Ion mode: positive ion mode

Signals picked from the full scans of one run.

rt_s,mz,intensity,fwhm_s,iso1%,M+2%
23,158.963,6.8e1,24,-,-
42,111.010,2.7e2,4,-,-
42,640.883,1.9e2,3,-,-
42,638.880,1.5e2,2,-,-
42,114.988,1.4e2,4,-,-
42,128.021,1.4e2,4,-,-
42,225.988,1.3e2,3,-,-
42,639.878,1.3e2,4,-,-
42,641.878,1.2e2,3,-,-
42,299.901,9.3e1,3,-,-
42,202.973,9.0e1,3,-,-
42,383.933,8.9e1,3,-,-
42,384.925,8.6e1,3,-,-
42,669.838,8.5e1,2,-,-
42,414.881,6.9e1,3,-,-
43,110.002,7.5e2,3,-,-
43,223.989,3.7e2,3,-,-
43,182.963,3.4e2,3,-,-
43,112.007,2.6e2,4,7,-
43,200.974,2.4e2,3,-,-
43,140.963,1.7e2,3,-,-
43,213.918,1.7e2,3,-,-
43,413.881,1.2e2,3,-,-
43,151.037,1.0e2,4,-,-
43,183.965,9.7e1,3,-,-
43,671.835,9.7e1,3,-,-
43,214.916,8.8e1,4,-,-
43,231.925,8.1e1,4,-,-
43,201.975,7.6e1,4,-,-
43,112.969,7.4e1,3,-,-
43,670.837,7.2e1,3,-,-
43,255.941,6.0e1,4,-,-
45,130.087,6.5e1,2,-,-
46,510.783,1.6e2,3,-,-
46,1014.553,1.1e2,3,-,-
46,762.663,9.9e1,3,-,-
46,1098.516,8.2e1,3,-,-
46,1182.473,7.1e1,2,-,-
46,1065.510,6.2e1,3,-,-
47,526.755,5.7e2,3,-,-
47,274.874,4.5e2,4,-,-
47,528.755,2.8e2,3,-,-
47,710.653,2.2e2,3,-,-
47,694.683,2.1e2,3,-,-
47,778.642,2.0e2,4,-,-
47,946.563,1.9e2,4,39,94
47,1032.522,1.7e2,3,-,-
47,190.914,1.7e2,3,-,-
47,780.639,1.5e2,2,-,-
47,1030.526,1.5e2,3,56,-
47,1200.441,1.4e2,3,-,-
47,1284.413,1.1e2,2,-,-
47,426.820,9.6e1,3,-,-
47,1016.550,8.8e1,3,-,-
47,1368.371,8.5e1,3,-,-
47,1115.489,8.2e1,3,-,-
47,1184.473,7.9e1,3,-,-
47,1300.397,6.7e1,3,-,-
47,989.540,6.2e1,3,-,-
47,290.845,3.2e3,3,-,-
47,206.881,1.8e3,3,-,-
47,542.729,1.4e3,3,-,-
47,292.847,1.2e3,3,-,-
47,458.767,1.1e3,3,-,-
47,122.923,1.1e3,4,-,-
47,544.727,7.6e2,3,-,-
47,208.885,6.2e2,3,-,-
47,460.766,5.6e2,2,-,-
47,442.795,4.6e2,3,-,-
47,374.809,2.5e2,2,-,-
47,626.691,2.3e2,3,-,-
47,794.617,2.2e2,2,-,-
47,124.924,2.1e2,4,-,-
47,610.715,2.1e2,3,-,-
47,546.729,1.9e2,3,-,-
47,444.794,1.9e2,3,-,-
47,291.853,1.8e2,3,-,-
47,712.653,1.6e2,3,-,-
47,1116.487,1.5e2,3,-,-
47,358.836,1.5e2,3,-,-
47,294.847,1.5e2,4,-,-
47,878.580,1.5e2,3,-,-
47,628.690,1.4e2,3,-,-
47,962.541,1.4e2,3,35,106
47,864.601,1.4e2,3,-,-
47,1048.497,1.4e2,2,-,-
47,462.768,1.1e2,3,-,-
47,276.874,1.1e2,3,-,-
47,1198.449,1.1e2,2,-,-
47,1034.516,8.9e1,3,-,-
47,207.894,8.7e1,3,-,-
47,1202.444,8.4e1,2,-,-
47,1130.468,8.3e1,2,-,-
47,1370.365,8.2e1,2,-,-
47,932.584,8.0e1,3,-,-
47,530.754,7.7e1,3,-,-
47,1123.468,7.6e1,2,97,-
47,1036.488,7.5e1,3,-,-
47,376.807,7.4e1,3,-,-
47,1074.503,7.3e1,3,-,-
47,1157.465,7.3e1,3,92,-
47,955.545,6.3e1,3,-,-
48,380.767,1.1e2,2,-,-
49,212.848,3.5e2,3,-,-
49,104.101,6.6e2,2,-,-
49,185.033,2.9e2,2,-,-
49,175.120,1.2e2,2,-,-
49,484.709,1.2e2,2,-,-
49,105.111,1.0e2,2,-,-
50,147.077,4.6e2,2,-,-
50,184.074,3.8e2,2,-,-
50,134.046,1.6e2,3,-,-
50,298.994,7.7e1,2,-,-
50,305.134,2.8e2,3,16,-
51,258.110,1.3e2,3,-,-
51,149.066,6.0e1,3,-,-
51,148.058,6.4e2,3,-,-
51,130.048,4.1e2,4,11,-
51,104.070,1.7e2,2,-,-
51,102.055,1.2e2,3,-,-
52,215.018,1.1e2,3,-,-
52,118.087,6.3e1,3,-,-
54,455.115,5.6e2,2,17,-
54,138.054,3.5e2,3,-,-
55,293.063,4.4e2,2,-,-
55,263.016,4.1e2,7,13,-
56,247.045,1.2e2,10,-,-
56,161.093,7.6e1,3,-,-
56,381.069,2.6e3,4,-,-
56,383.078,5.1e2,4,19,-
56,576.098,1.4e2,5,41,-
56,505.172,1.2e2,2,-,-
57,382.079,6.8e2,4,-,-
57,543.131,6.0e2,3,16,15
57,365.103,4.9e2,4,13,-
57,325.112,4.9e2,2,16,-
57,276.119,4.3e2,3,-,-
57,335.064,3.7e2,2,-,-
57,343.123,2.6e2,4,-,-
57,127.039,2.4e2,3,-,-
57,738.153,2.1e2,3,58,-
57,145.051,1.5e2,3,-,-
57,712.193,1.2e2,2,48,-
57,783.218,1.1e2,3,-,-
57,123.055,1.1e2,2,-,-
57,163.062,1.0e2,2,-,-
57,558.081,9.8e1,3,-,-
57,279.049,8.8e1,3,-,-
57,666.175,8.1e1,2,-,-
57,261.039,7.4e1,4,-,-
57,1080.273,6.4e1,3,-,-
57,900.206,6.1e1,2,-,-
57,348.068,6.9e2,2,-,-
57,514.127,1.3e2,2,-,-
57,484.116,1.3e2,3,-,-
57,490.181,1.2e2,4,28,-
57,707.218,1.1e2,3,-,-
57,837.133,8.0e1,5,-,-
58,396.036,1.4e2,4,36,-
58,275.994,7.6e1,6,-,-
61,118.086,8.9e1,4,-,-
78,118.087,1.0e2,4,-,-
79,348.070,6.3e2,2,17,-
79,484.118,6.8e1,2,30,-
79,381.081,6.1e1,5,-,-
79,261.060,7.1e1,4,-,-
82,185.008,9.4e1,8,-,-
82,185.010,7.9e1,6,-,-
87,150.060,7.3e1,6,-,-
89,169.014,2.0e2,3,11,-
89,337.091,1.7e2,4,33,-
89,227.017,1.6e2,4,-,-
89,242.990,1.0e2,3,-,-
89,449.973,9.1e1,2,-,-
89,113.023,6.6e1,4,-,-
89,125.025,6.2e1,2,-,-
90,393.981,4.0e2,3,16,-
90,157.015,8.4e1,4,-,-
91,437.972,2.9e2,3,-,-
91,129.018,2.8e2,4,-,-
91,438.981,2.7e2,3,27,38
91,139.003,2.7e2,4,-,-
91,215.017,2.0e2,4,-,-
91,111.009,1.1e2,3,-,-
104,123.045,1.5e2,9,-,-
105,165.056,1.5e2,10,-,-
108,141.961,6.8e1,22,-,-
110,643.177,6.3e1,5,-,-
110,322.084,2.0e2,3,28,-
111,332.135,1.7e2,3,-,-
114,613.156,1.2e2,3,-,-
114,182.080,4.9e2,3,-,-
114,165.054,3.7e2,3,-,-
114,136.077,1.9e2,3,-,-
114,307.080,1.5e2,4,27,-
114,147.046,8.9e1,3,-,-
114,123.045,8.1e1,3,-,-
115,346.057,1.7e2,4,-,-
115,101.024,1.5e2,4,6,-
115,289.973,9.9e1,2,-,-
115,152.059,6.3e1,3,-,-
119,132.100,3.6e2,3,-,-
119,348.071,1.4e2,4,-,-
120,136.062,2.2e2,3,8,-
124,284.098,8.1e1,3,-,-
124,152.057,1.5e2,3,-,-
131,229.158,7.3e1,2,-,-
136,158.963,9.0e1,70,-,-
154,120.077,6.0e2,2,-,-
154,167.091,1.4e2,3,-,-
154,121.084,1.0e2,3,-,-
163,220.119,1.7e2,2,-,-
165,219.138,7.8e1,3,-,-
171,113.965,6.1e1,18,-,-
177,474.178,2.1e2,4,-,-
177,319.137,7.8e1,3,-,-
177,474.171,2.0e2,3,-,-
179,158.961,7.6e1,6,-,-
190,448.193,2.6e2,3,-,-
194,188.069,5.6e2,3,-,-
194,205.099,2.3e2,4,19,-
197,561.244,1.1e2,3,-,-
199,113.965,6.0e1,49,-,-
202,231.170,9.9e1,4,-,-
206,158.963,9.8e1,49,-,-
212,611.161,6.5e1,4,27,-
215,438.190,1.1e2,3,-,-
218,581.146,3.8e3,3,35,11
218,603.136,1.3e2,2,30,-
218,580.146,9.5e1,3,-,-
218,613.141,8.5e1,3,-,-
218,563.144,9.6e1,3,25,-
227,408.182,7.6e1,3,-,-
229,595.160,1.1e2,4,29,-
229,583.154,3.2e2,4,-,-
230,580.138,1.1e2,7,-,-
232,408.181,8.4e1,4,39,-
232,351.159,6.1e1,3,-,-
233,581.146,3.8e3,4,34,9
233,563.138,1.3e2,3,-,-
233,245.189,6.6e1,3,-,-
233,603.131,1.3e2,6,29,-
233,613.139,9.4e1,4,-,-
234,565.149,4.0e3,3,35,10
234,547.144,1.4e2,3,23,-
235,587.138,1.1e2,4,-,-
235,233.086,7.0e1,3,-,-
237,612.164,2.2e3,3,30,-
237,633.141,1.9e2,3,33,14
237,449.106,1.9e2,3,25,-
237,664.066,1.7e2,4,-,-
237,610.156,1.7e2,3,-,-
237,665.084,1.2e2,3,-,-
237,1274.229,7.8e1,3,-,-
237,609.145,6.6e1,4,-,-
240,158.963,8.9e1,13,-,-
241,595.167,2.1e2,2,29,-
242,581.147,7.0e1,3,-,-
242,337.056,6.1e1,3,-,-
244,245.187,6.5e1,4,-,-
245,565.150,3.0e3,4,31,9
245,587.136,1.5e2,3,28,-
246,727.207,7.2e1,3,37,-
247,340.073,6.6e2,3,19,-
247,730.048,1.8e2,3,55,23
247,437.990,1.2e2,3,16,-
247,611.167,9.0e1,4,-,-
247,1069.101,6.5e1,2,-,-
247,699.121,6.1e1,3,-,-
248,434.017,7.6e1,3,-,-
248,450.111,4.3e2,3,24,-
249,448.101,7.7e1,3,-,-
250,158.961,7.6e1,2,-,-
251,547.145,2.1e2,3,-,-
251,587.137,1.9e2,4,31,-
251,618.067,6.6e1,4,-,-
251,566.157,1.8e3,3,30,6
251,1151.283,7.0e1,3,-,-
251,1183.218,6.3e1,3,-,-
258,1242.236,1.2e2,3,98,-
259,596.170,2.9e3,3,30,7
259,433.114,3.0e2,3,23,-
259,648.077,1.9e2,3,-,-
259,649.086,1.4e2,3,40,-
259,617.149,2.5e2,4,26,-
262,480.224,2.2e2,3,-,-
264,779.178,8.6e1,4,-,-
265,757.198,3.1e3,3,39,13
265,565.156,1.5e2,3,25,-
266,482.238,2.2e2,3,24,-
266,809.190,7.3e1,3,-,-
266,787.208,3.4e3,3,40,14
266,626.180,2.5e3,3,31,6
266,463.125,1.5e2,3,27,-
266,678.086,1.4e2,4,-,-
266,819.198,6.6e1,3,-,-
267,647.156,1.8e2,4,-,-
269,480.222,1.6e2,3,41,-
271,482.243,1.2e2,3,-,-
272,595.165,1.3e2,6,-,-
273,683.149,2.8e2,5,38,-
273,683.145,2.3e2,4,46,-
275,433.114,3.1e2,3,27,-
280,285.133,7.2e1,3,-,-
281,503.192,2.2e2,3,25,-
281,339.072,2.1e2,3,-,-
281,311.130,7.8e1,3,30,-
281,520.194,6.4e1,3,-,-
281,757.201,1.7e2,3,41,12
282,158.963,1.1e2,37,-,-
282,787.214,8.3e1,4,28,-
283,147.046,6.1e1,3,-,-
284,463.121,2.5e2,3,-,-
286,449.107,2.5e2,3,-,-
287,339.075,7.9e1,4,-,-
288,321.063,1.1e2,3,-,-
291,854.137,8.6e1,3,86,-
292,801.221,6.3e3,3,37,12
292,823.204,1.7e2,3,-,-
293,741.202,2.9e3,3,40,12
293,331.079,4.4e2,3,20,-
293,493.132,4.1e2,3,30,-
294,771.207,8.5e3,4,37,11
294,793.195,2.0e2,5,50,-
294,825.131,1.1e2,3,39,-
296,655.186,2.2e2,3,-,-
296,347.080,7.6e1,3,-,-
298,515.154,1.4e2,3,29,-
299,182.191,7.7e1,3,-,-
303,639.191,7.5e2,4,30,-
305,609.183,7.1e1,3,28,-
307,577.153,3.2e2,3,28,-
308,625.176,1.9e2,3,36,-
309,741.202,3.2e2,3,43,14
310,801.224,1.1e2,3,43,-
311,158.963,1.0e2,28,9,-
311,771.212,3.1e2,4,42,18
313,336.186,7.3e1,4,19,-
316,353.087,2.3e2,4,-,-
317,859.193,1.4e2,4,48,13
319,331.082,9.4e1,4,-,-
319,493.124,3.8e3,4,39,-
319,985.258,6.7e2,3,49,12
319,495.140,3.5e2,3,-,-
319,1038.176,1.1e2,3,84,-
319,588.082,7.6e1,4,-,-
319,592.055,6.6e1,3,37,-
320,492.125,1.0e2,4,-,-
321,463.123,3.4e2,3,-,-
321,464.133,8.4e1,4,-,-
330,158.961,9.6e1,3,-,-
331,831.228,1.9e2,2,-,-
332,493.133,2.9e2,3,28,-
332,745.202,8.1e1,4,25,-
333,689.206,4.0e2,4,33,12
333,515.152,1.6e2,4,-,-
333,719.217,4.6e2,4,41,12
333,759.210,1.4e2,3,-,-
339,659.190,6.6e1,4,35,-
339,468.231,6.5e1,3,-,-
341,801.221,1.7e2,4,47,14
344,689.206,4.7e2,4,-,-
349,411.038,3.0e2,3,18,7
351,579.136,6.0e1,4,33,-
351,557.164,1.1e2,4,-,-
364,699.192,6.9e1,4,34,-
369,689.214,6.5e1,5,-,-
386,801.220,1.4e2,5,45,14
386,796.269,7.5e1,6,50,-
386,761.227,5.7e2,5,38,-
386,557.164,2.7e2,5,29,9
390,158.964,1.2e2,4,16,-
394,158.963,1.3e2,65,-,-
399,130.968,6.7e1,277,-,-
428,331.080,5.0e2,7,22,-
429,527.151,1.7e2,6,38,-
432,710.368,9.7e1,6,-,-
432,275.201,3.5e2,7,20,-
432,351.214,3.0e2,7,-,-
432,293.211,1.9e2,6,-,-
432,364.134,1.2e2,7,-,-
432,195.139,7.3e1,8,-,-
432,711.376,7.2e1,6,-,-
436,113.965,7.3e1,279,-,-
441,527.154,1.1e2,8,35,-
446,158.962,1.3e2,105,-,-
454,295.229,8.1e1,4,-,-
458,277.219,9.5e1,5,-,-
459,353.232,1.9e2,5,-,-
459,295.227,1.1e2,10,-,-
459,195.139,8.9e1,8,-,-
464,128.953,6.3e1,106,-,-
480,549.310,1.1e2,6,-,-
481,567.314,6.6e1,7,-,-
481,549.304,1.2e2,10,-,-
488,128.951,6.0e1,12,-,-
505,158.963,1.3e2,76,-,-
542,409.162,1.6e2,6,25,-
543,388.186,9.4e1,7,-,-
552,387.178,5.3e2,15,29,7
